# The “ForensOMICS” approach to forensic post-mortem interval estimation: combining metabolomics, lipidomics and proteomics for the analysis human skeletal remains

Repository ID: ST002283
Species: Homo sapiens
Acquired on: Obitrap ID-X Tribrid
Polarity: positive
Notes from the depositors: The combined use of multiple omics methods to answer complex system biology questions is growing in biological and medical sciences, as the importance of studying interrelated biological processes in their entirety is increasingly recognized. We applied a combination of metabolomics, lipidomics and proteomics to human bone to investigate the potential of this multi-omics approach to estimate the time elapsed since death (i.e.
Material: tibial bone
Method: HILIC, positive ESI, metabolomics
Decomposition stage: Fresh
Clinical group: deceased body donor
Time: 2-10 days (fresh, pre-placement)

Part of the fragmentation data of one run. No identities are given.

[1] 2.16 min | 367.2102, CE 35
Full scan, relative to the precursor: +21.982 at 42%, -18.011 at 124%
strong (>30%): 367.209 121.064
medium (5-30%): 259.252 95.085 81.069 81.043 81.033 70.065 69.069 64.943

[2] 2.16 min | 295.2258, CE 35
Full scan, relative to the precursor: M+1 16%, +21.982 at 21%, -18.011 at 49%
strong (>30%): 240.095 121.100 95.085 93.069 79.054 70.065

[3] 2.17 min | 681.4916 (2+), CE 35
strong (>30%): 353.229
weak (<5%): 173.460

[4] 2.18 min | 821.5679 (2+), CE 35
strong (>30%): 1135.383 221.136 177.111 173.462
medium (5-30%): 1445.849 813.551 726.039 566.829 509.248 499.978 394.421 269.282 256.057 235.068 228.047 221.641 200.444 197.277 194.357 187.143 166.175 160.127

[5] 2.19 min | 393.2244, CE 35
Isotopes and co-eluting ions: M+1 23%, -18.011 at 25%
strong (>30%): 393.225
weak (<5%): 375.215 259.205 245.085 155.028 126.138 123.888 112.856 81.069

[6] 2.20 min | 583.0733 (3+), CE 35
strong (>30%): 221.639 221.138 177.111
medium (5-30%): 497.640 371.227 314.312 313.309 309.189 283.174 265.163 252.164 243.150 229.651 222.140 199.626 199.124 178.115 177.613 175.096 173.465 173.456 155.098

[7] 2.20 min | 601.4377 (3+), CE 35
strong (>30%): 1755.049 1646.964 1387.414 908.928 593.425 592.919 353.215 221.137 177.111 173.459 147.372 147.363 147.354 147.345
medium (5-30%): 735.498 626.992 408.377 298.496 281.236 257.355 211.447 147.381

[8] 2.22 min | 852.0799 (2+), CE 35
strong (>30%): 1357.128 852.076 505.210 295.314 246.999 240.058 229.650 217.006 181.800 177.111 173.462 162.155 159.342 147.379 147.370 147.361 147.351 147.343
medium (5-30%): 164.043 159.374 140.299

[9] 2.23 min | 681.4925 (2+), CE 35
strong (>30%): 353.229
medium (5-30%): 1182.200 1121.359 1040.226 1027.863 1011.125 789.341 482.575 446.043 436.999 435.272 393.426 352.267 299.888 260.208 234.636 229.780 184.198 177.518 173.463 145.269 133.085

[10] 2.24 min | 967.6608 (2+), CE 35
strong (>30%): 967.659 221.137 177.111
medium (5-30%): 1610.116 1478.028 1357.814 1356.818 1180.717 1092.671 959.650 959.148 397.243 385.367 353.215 341.340 309.189 265.163 251.664 243.150 199.124 175.096 173.463

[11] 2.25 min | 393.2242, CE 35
strong (>30%): 393.224
weak (<5%): 375.214 335.408 314.373 309.977 257.135 143.854

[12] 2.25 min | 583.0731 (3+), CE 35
strong (>30%): 221.138 177.111 173.467 173.457
medium (5-30%): 1617.286 1474.223 1199.535 474.654 384.642 287.248 272.535 265.164 203.035 199.124 195.809 177.330 170.375 151.359

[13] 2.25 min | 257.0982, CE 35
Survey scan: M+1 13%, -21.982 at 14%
strong (>30%): 257.098
medium (5-30%): 60.080 57.069

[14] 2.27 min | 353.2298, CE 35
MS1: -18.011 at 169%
strong (>30%): 353.229
medium (5-30%): 285.783 285.084 165.128 106.056 81.069 67.054

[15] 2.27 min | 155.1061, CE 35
strong (>30%): 109.075 98.984 70.065 67.054 56.039 55.054

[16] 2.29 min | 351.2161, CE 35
strong (>30%): 351.214 333.204 203.141 120.080 107.049
medium (5-30%): 291.921 143.187 125.059 106.003

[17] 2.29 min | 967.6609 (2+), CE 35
strong (>30%): 967.656 177.111 173.465 173.458
medium (5-30%): 1802.489 616.925 529.637 461.828 383.555 282.539 228.584 188.259

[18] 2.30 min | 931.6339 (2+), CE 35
strong (>30%): 931.631 923.620 221.137 177.111
medium (5-30%): 1582.074 1537.040 1494.014 1449.995 1404.964 1313.793 1269.784 924.122 923.112 357.336 353.214 319.761 313.309 309.189 265.163 229.651 199.124 161.117

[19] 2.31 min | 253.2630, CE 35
strong (>30%): 253.263
weak (<5%): 196.205 156.915 125.107 112.099 98.984 55.018

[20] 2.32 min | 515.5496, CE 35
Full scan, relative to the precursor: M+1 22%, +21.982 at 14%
strong (>30%): 258.278
weak (<5%): 515.549 240.267

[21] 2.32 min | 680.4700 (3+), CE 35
strong (>30%): 664.455 221.137 199.124 177.111 173.460
medium (5-30%): 1168.842 1081.800 784.485 672.978 608.390 496.268 397.242 385.367 353.216 342.344 341.341 309.189 273.678 265.163 243.150 229.651 221.639

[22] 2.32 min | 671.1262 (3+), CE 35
strong (>30%): 221.137 177.111
medium (5-30%): 1606.374 1272.266 1096.797 1008.735 909.615 841.518 819.503 740.452 397.241 363.790 357.335 353.215 313.309 265.163 251.663 243.151 229.651 207.637 199.124 173.461

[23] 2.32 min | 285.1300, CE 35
strong (>30%): 285.130
medium (5-30%): 260.131 201.992 199.838 165.213 153.113 116.070 84.873 70.065 65.928

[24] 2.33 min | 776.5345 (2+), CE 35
strong (>30%): 1194.696 776.535 663.452 607.388 551.326 495.264 439.202 173.465 173.457 133.085
medium (5-30%): 1491.034 1015.505 773.365 767.973 528.461 473.827 285.008 250.252 213.994 177.112 147.065 136.682

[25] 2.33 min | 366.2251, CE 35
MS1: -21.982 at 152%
strong (>30%): 173.471 173.465 173.457 173.451
medium (5-30%): 246.818 228.007 168.554 148.299 133.281 125.475 120.513 112.795 61.425

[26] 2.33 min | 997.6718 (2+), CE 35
strong (>30%): 997.681 177.111 173.460
medium (5-30%): 1548.279 1488.866 1400.152 593.049 561.686 466.429 355.564 349.382 348.385 346.022 313.309 285.756 221.137 195.168 179.297 166.504

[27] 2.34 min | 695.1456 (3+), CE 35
strong (>30%): 679.409 221.137 177.111 173.458
medium (5-30%): 1755.256 1081.798 969.659 947.151 902.624 899.075 599.469 385.366 353.216 341.340 309.189 283.174 265.164 229.651 221.639 199.626 178.115 175.096

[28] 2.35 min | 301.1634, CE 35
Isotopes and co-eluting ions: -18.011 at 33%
strong (>30%): 227.127 219.173 191.106 181.121 156.065 150.180 111.044 105.005 67.054 63.902

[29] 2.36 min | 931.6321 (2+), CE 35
strong (>30%): 173.465 173.455
medium (5-30%): 1406.818 1272.231 958.238 931.631 846.021 820.380 320.990 245.445 229.647 222.107 199.029 177.111 164.020 154.094 152.833 148.598

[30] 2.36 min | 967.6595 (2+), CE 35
strong (>30%): 1414.006 765.894 485.326 420.443 405.287 229.650 208.802 192.182 178.000 173.461 159.601 159.094

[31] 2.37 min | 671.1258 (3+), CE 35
strong (>30%): 313.309 221.137 199.124 177.111 173.465 173.455
medium (5-30%): 1201.551 1184.831 1140.814 931.632 916.563 865.587 775.482 665.451 450.594 334.861 269.283 265.163 251.664 243.150 229.650 175.096

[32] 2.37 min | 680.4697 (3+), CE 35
strong (>30%): 1895.967 1474.161 672.981 664.455 608.387 355.789 341.340 221.137 177.111 173.465 173.456
medium (5-30%): 1432.135 1306.159 1036.761 968.983 658.651 570.503 495.066 425.968 385.366 364.209 260.955

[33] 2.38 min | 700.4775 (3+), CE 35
strong (>30%): 221.137 177.111 173.458
medium (5-30%): 1556.731 916.563 683.526 397.241 357.335 353.216 341.776 319.762 314.313 313.309 309.190 283.174 265.164 251.663 243.150 229.651 199.124 175.096 173.467

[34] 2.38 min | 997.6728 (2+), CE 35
strong (>30%): 1776.135 999.176 990.138 964.050 313.306 221.137 177.111 173.464 173.455
medium (5-30%): 433.508 301.776 276.157 161.116

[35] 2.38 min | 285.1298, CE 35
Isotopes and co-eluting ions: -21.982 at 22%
strong (>30%): 285.130
medium (5-30%): 204.143 197.890 116.070 107.935 82.961 74.987

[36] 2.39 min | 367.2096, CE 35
strong (>30%): 367.209
medium (5-30%): 200.174 199.983 116.978 114.947 81.033 72.970

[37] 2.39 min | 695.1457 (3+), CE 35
strong (>30%): 679.409 459.487 230.247 177.111 173.465
medium (5-30%): 1352.526 1226.754 1160.592 1086.618 1063.502 1006.617 690.143 689.573 497.065 480.332 343.364 265.164 221.639 221.137 213.619 177.613 173.455

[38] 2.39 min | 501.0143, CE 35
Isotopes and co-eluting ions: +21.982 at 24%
strong (>30%): 301.871 245.794 230.246 147.145 105.069

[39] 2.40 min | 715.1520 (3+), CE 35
strong (>30%): 221.137 177.111 173.466 173.456
medium (5-30%): 953.643 944.287 931.621 914.890 828.506 820.002 715.149 601.784 397.241 357.334 353.217 341.776 313.309 304.249 265.163 243.150 229.651 199.124

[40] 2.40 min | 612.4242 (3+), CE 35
strong (>30%): 173.461
medium (5-30%): 1646.480 595.477 560.883 439.467 362.606 313.309 290.992 235.379 234.605 221.137 194.286 182.648 177.111 171.836 154.392

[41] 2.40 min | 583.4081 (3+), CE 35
strong (>30%): 1574.659 1071.836 502.518 335.034 311.901 271.882 233.639 230.284 221.137 207.822 185.794 177.112 173.462

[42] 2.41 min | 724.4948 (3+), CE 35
strong (>30%): 177.111 173.463
medium (5-30%): 1279.001 1212.870 1092.675 990.166 923.640 877.029 841.523 724.499 515.077 438.636 408.154 389.397 355.793 341.340 295.691 265.163 243.150 221.137 199.124 173.454

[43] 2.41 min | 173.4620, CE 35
strong (>30%): 128.070 93.005 70.065

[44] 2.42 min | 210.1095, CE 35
strong (>30%): 210.111 187.997 184.090 164.106 121.903 115.068 101.038 71.880

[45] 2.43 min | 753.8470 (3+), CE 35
strong (>30%): 753.844 221.137 177.111 173.464
medium (5-30%): 1772.563 1622.065 1281.432 1034.198 901.623 885.546 872.538 748.166 385.368 353.216 341.340 309.189 283.174 265.163 243.150 199.124 175.096 173.454

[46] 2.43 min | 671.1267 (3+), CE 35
strong (>30%): 313.309 221.138 177.111 173.463
medium (5-30%): 1815.430 1404.243 1382.687 1065.923 895.012 872.532 844.080 818.609 784.490 750.195 723.444 567.265 456.432 311.250 309.190 289.364 243.150 199.125

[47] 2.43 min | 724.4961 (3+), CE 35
strong (>30%): 726.019 717.507 717.005 221.138 199.124 177.111
medium (5-30%): 1212.870 1169.849 1168.845 1125.818 1124.813 1080.788 1037.769 1004.612 960.585 916.564 590.865 441.268 341.340 177.103 175.096 173.462

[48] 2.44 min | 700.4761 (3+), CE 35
strong (>30%): 177.111 173.465 173.455
medium (5-30%): 1767.239 1736.510 1512.978 1346.483 1271.280 958.442 855.014 792.373 714.849 700.481 297.814 265.165 258.507 243.150 239.924 226.110 221.138 199.124 157.264

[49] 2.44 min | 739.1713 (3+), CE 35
strong (>30%): 173.462
medium (5-30%): 786.538 733.831 538.780 402.122 385.366 295.790 270.840 255.386 251.663 234.316 221.137 196.850 196.799 177.111 174.336 163.410

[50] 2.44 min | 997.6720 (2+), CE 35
strong (>30%): 997.686 173.460
medium (5-30%): 1841.329 1713.157 353.544 352.037 333.516 328.115 319.970 259.159 214.474 192.303 177.112

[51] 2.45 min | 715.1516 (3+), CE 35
strong (>30%): 265.164 229.650 221.137 177.111 173.459
medium (5-30%): 1692.264 1649.632 1141.813 932.133 886.050 864.036 357.334 353.216 313.309 309.189 295.690 285.515 273.677 251.664 243.150 199.124 175.096

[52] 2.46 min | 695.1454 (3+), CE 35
strong (>30%): 1915.608 1609.487 1474.163 1443.465 1336.505 558.767 448.229 432.554 221.137 199.124 177.111 173.465 173.458 173.317

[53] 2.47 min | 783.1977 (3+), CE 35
strong (>30%): 177.111 173.463
medium (5-30%): 1077.718 990.179 783.196 576.568 415.800 385.368 344.295 242.403 221.137 217.594 211.863 199.967 199.124 190.710 189.841 186.058 173.453

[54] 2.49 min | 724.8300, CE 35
strong (>30%): 133.086 89.060
medium (5-30%): 674.331 528.541 461.829 251.299 243.057 182.966 132.846 87.044

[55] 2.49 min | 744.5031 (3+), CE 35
strong (>30%): 173.460
medium (5-30%): 1915.540 1445.437 1438.804 1213.042 1035.948 727.555 510.620 351.897 221.137 209.033 177.112

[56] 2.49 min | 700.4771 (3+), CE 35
strong (>30%): 173.461
medium (5-30%): 1255.874 802.859 788.852 491.062 470.911 399.068 354.285 257.695 252.372 209.653 177.111 163.507

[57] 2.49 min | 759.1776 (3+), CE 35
strong (>30%): 1876.735 1451.561 1394.153 957.519 563.894 279.367 250.521 249.274 221.953 221.137 177.111 174.514 173.461 169.804
medium (5-30%): 215.656 186.981 184.943

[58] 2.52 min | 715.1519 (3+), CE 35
strong (>30%): 766.489 676.206 641.240 411.672 173.466 173.456
medium (5-30%): 459.762 398.720 374.740 242.918 231.905 223.457 214.760 199.124 181.305 177.112 156.645

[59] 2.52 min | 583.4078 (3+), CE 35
strong (>30%): 1436.606 1243.685 681.460 631.006 538.534 434.845 378.497 371.269 362.687 221.138 216.239 213.368 177.111 173.570 173.461 166.188 155.195 147.376 147.367 147.358 147.348 147.340

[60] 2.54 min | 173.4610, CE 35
strong (>30%): 83.872 81.048

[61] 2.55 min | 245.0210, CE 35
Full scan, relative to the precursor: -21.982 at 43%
strong (>30%): 245.021 241.238 199.089 151.086 143.113 118.086 104.114 72.080

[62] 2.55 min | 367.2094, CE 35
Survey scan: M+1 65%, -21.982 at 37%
strong (>30%): 367.209
medium (5-30%): 241.778 151.111 147.135 136.903 74.058 63.999 61.091

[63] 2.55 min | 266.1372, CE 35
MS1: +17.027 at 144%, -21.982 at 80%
strong (>30%): 245.027 160.980 132.003 97.034 60.010 59.066
